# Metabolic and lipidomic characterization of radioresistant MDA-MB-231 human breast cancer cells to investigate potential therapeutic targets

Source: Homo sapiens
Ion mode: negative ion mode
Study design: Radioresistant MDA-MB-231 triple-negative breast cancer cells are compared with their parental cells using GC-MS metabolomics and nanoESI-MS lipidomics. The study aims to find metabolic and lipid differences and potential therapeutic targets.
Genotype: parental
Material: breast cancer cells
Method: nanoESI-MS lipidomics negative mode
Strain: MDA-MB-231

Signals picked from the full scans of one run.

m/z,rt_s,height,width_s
536.4,104,8.6e3,4
887.6,104,7.1e3,5
760.7,104,7.9e3,5
564.8,104,1.1e4,5
584.4,104,1.2e4,1
562.5,105,1.5e4,1
562.2,105,8.8e3,4
586.9,105,9.0e3,6
509.1,105,7.1e3,10
760.0,105,9.2e3,5
747.6,105,6.9e3,4
787.9,105,6.4e3,1
535.0,105,1.2e4,6
582.9,106,6.7e3,9
563.2,106,1.9e4,1
608.9,106,7.9e3,17
584.9,106,1.4e4,2
787.6,106,6.9e3,3
558.7,106,7.2e3,4
566.3,106,7.7e3,6
807.9,106,7.0e3,13
885.6,107,9.5e3,8
564.2,107,1.3e4,13
608.7,107,7.4e3,5
538.0,107,6.8e3,8
788.4,107,1.1e4,8
561.1,107,1.1e4,5
558.9,107,8.2e3,3
586.8,107,1.0e4,13
788.6,107,9.1e3,2
610.4,107,6.9e3,14
887.6,107,6.9e3,5
539.0,107,6.9e3,13
760.2,107,8.4e3,5
587.2,107,7.5e3,2
536.7,108,1.3e4,1
786.4,108,1.3e4,7
759.8,108,7.0e3,2
785.4,108,8.7e3,4
559.2,108,6.8e3,1
561.4,108,8.9e3,2
585.0,108,1.7e4,4
594.2,108,1.0e4,8
564.5,108,9.9e3,2
584.6,108,1.4e4,2
611.0,108,7.0e3,5
560.9,109,9.7e3,4
885.5,109,8.3e3,3
537.2,109,1.6e4,2
561.9,109,9.3e3,8
787.5,109,7.1e3,3
610.6,109,6.9e3,4
786.0,109,1.3e4,18
760.0,109,8.3e3,8
747.6,109,7.1e3,4
535.1,109,1.2e4,11
584.2,109,9.3e3,3
563.9,110,1.1e4,2
885.6,110,8.6e3,2
887.7,110,7.7e3,7
535.4,110,1.0e4,1
760.5,110,8.2e3,4
509.2,110,6.6e3,3
558.9,110,7.8e3,2
534.7,110,7.1e3,1
786.2,110,1.5e4,6
565.9,110,7.5e3,3
561.0,111,9.3e3,10
566.1,111,8.4e3,6
807.9,111,6.7e3,15
536.5,111,1.1e4,1
594.1,112,8.8e3,3
565.1,112,1.4e4,8
787.9,112,7.7e3,3
583.9,112,7.6e3,7
786.8,112,1.2e4,16
535.7,112,7.1e3,3
788.4,112,1.1e4,7
887.6,112,8.3e3,2
536.8,112,1.3e4,1
885.6,113,9.9e3,3
586.0,113,8.5e3,6
786.9,113,8.5e3,3
611.0,113,6.5e3,8
587.2,113,8.7e3,3
747.5,113,7.9e3,3
761.2,113,6.4e3,8
509.1,113,7.0e3,6
587.0,113,1.0e4,7
585.8,114,8.3e3,5
594.2,114,9.4e3,5
536.7,114,1.1e4,1
562.4,114,7.9e3,1
536.2,114,9.6e3,9
560.7,114,7.9e3,1
585.2,114,1.6e4,2
587.3,114,7.6e3,3
585.7,114,7.2e3,1
566.3,115,8.4e3,2
564.5,115,1.0e4,2
760.5,115,1.0e4,5
759.9,115,6.5e3,1
537.3,115,1.4e4,1
536.5,115,8.4e3,1
561.1,116,1.0e4,2
747.6,116,6.8e3,4
585.6,116,9.6e3,3
565.9,116,7.9e3,4
586.5,116,7.4e3,4
786.8,116,1.1e4,14
760.4,117,8.2e3,3
536.8,117,1.4e4,2
564.0,117,1.2e4,2
585.1,117,1.4e4,1
885.6,118,1.0e4,4
562.2,118,1.1e4,3
534.5,118,7.3e3,3
564.3,119,1.3e4,3
560.9,119,8.3e3,2
536.7,119,1.0e4,1
